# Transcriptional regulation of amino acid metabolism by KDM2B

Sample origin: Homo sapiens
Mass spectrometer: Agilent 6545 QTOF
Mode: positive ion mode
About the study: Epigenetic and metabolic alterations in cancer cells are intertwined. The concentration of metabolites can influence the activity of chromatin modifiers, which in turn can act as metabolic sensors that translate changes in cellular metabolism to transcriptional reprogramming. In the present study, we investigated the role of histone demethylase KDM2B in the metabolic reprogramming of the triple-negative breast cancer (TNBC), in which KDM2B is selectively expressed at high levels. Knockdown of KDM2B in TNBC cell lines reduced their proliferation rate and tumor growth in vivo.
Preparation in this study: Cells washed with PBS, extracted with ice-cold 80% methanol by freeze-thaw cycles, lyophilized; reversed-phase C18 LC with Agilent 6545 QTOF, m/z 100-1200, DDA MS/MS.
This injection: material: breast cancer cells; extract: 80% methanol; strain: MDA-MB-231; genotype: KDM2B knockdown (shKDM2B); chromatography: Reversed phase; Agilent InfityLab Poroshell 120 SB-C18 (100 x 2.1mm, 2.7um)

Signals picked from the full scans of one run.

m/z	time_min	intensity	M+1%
271.2370	10.38	1.5e5	-
239.6963	10.39	2.1e5	33
309.9325	10.41	1.5e5	39
783.4049	10.42	1.4e6	121
189.1118	10.42	2.1e5	-
810.0621	10.42	1.6e5	146
423.2737	10.43	3.3e5	45
203.1271	10.43	2.5e5	-
392.2271	10.44	4.0e5	23
420.2588	10.44	3.4e5	22
177.1482	10.45	3.7e5	-
264.1433	10.45	3.6e5	-
222.2056	10.45	1.7e5	-
163.1324	10.47	2.0e5	-
263.5778	10.48	2.3e5	63
185.1169	10.49	1.8e5	-
771.4349	10.50	1.4e6	93
258.2341	10.50	4.9e5	44
290.5851	10.50	4.2e5	61
335.0099	10.50	3.2e5	-
448.2890	10.50	3.2e5	33
386.8475	10.50	3.0e5	47
735.3638	10.50	2.5e5	124
304.1744	10.50	2.0e5	-
309.6042	10.51	6.8e5	62
463.9039	10.51	2.8e5	-
285.9134	10.51	2.4e5	63
229.1426	10.51	2.2e5	-
394.2057	10.53	3.8e5	21
157.1333	10.53	1.7e5	-
300.6008	10.56	1.5e5	54
132.9580	10.57	5.1e5	-
404.2633	10.57	1.6e5	-
203.1208	10.58	2.9e5	-
217.1363	10.58	2.4e5	-
330.2263	10.58	1.8e5	-
295.2568	10.60	1.3e6	57
442.3819	10.60	9.3e5	55
114.0550	10.60	3.1e5	-
167.0224	10.60	2.6e5	-
274.2004	10.60	1.5e5	-
445.2869	10.61	2.7e5	39
260.1849	10.62	3.6e5	11
143.1064	10.62	1.5e5	-
227.1270	10.63	3.4e5	-
689.3513	10.66	2.9e5	52
304.2108	10.66	2.9e5	18
689.0990	10.66	1.9e5	120
139.0751	10.66	1.9e5	-
918.4648	10.66	1.6e5	118
666.8796	10.67	3.6e5	71
513.1468	10.67	1.7e5	30
295.9171	10.67	1.5e5	58
242.1742	10.68	5.5e5	-
287.2317	10.68	3.6e5	-
248.1850	10.68	2.0e5	-
177.1482	10.69	2.8e5	-
91.0565	10.69	2.8e5	-
201.1480	10.70	1.7e5	-
494.2224	10.73	2.6e5	22
290.1417	10.73	2.4e5	-
198.1482	10.76	1.0e6	-
261.2165	10.76	8.4e5	-
230.1742	10.76	2.9e5	-
157.1220	10.76	1.7e5	-
344.2425	10.76	1.5e5	-
183.1488	10.77	2.7e5	-
300.6007	10.79	3.0e5	48
467.3012	10.79	2.4e5	38
277.1274	10.80	3.4e5	-
334.1857	10.80	2.5e5	17
442.3819	10.80	2.3e5	34
819.4812	10.80	1.8e5	90
294.1542	10.80	1.7e5	-
606.3685	10.80	1.7e5	42
290.1956	10.80	1.6e5	-
295.2568	10.81	5.4e5	74
322.1855	10.81	5.1e5	14
350.2169	10.82	4.7e5	16
396.8012	10.82	3.0e5	50
442.8808	10.82	2.1e5	38
353.0467	10.83	3.2e5	26
319.2407	10.83	2.1e5	39
457.4057	10.85	2.3e5	72
147.1377	10.85	1.5e5	-
305.2728	10.86	2.8e5	61
299.9285	10.87	8.7e5	48
449.3895	10.87	5.8e5	59
246.7038	10.87	3.0e5	26
183.1012	10.87	1.5e5	-
232.0998	10.88	2.7e5	-
864.4856	10.88	2.2e5	98
340.2215	10.89	5.6e5	40
132.9579	10.89	5.0e5	-
302.1952	10.89	3.2e5	-
169.0857	10.91	2.5e5	-
167.1425	10.92	2.6e5	-
189.1119	10.92	2.4e5	-
111.0804	10.92	2.2e5	-
316.2109	10.92	2.0e5	-
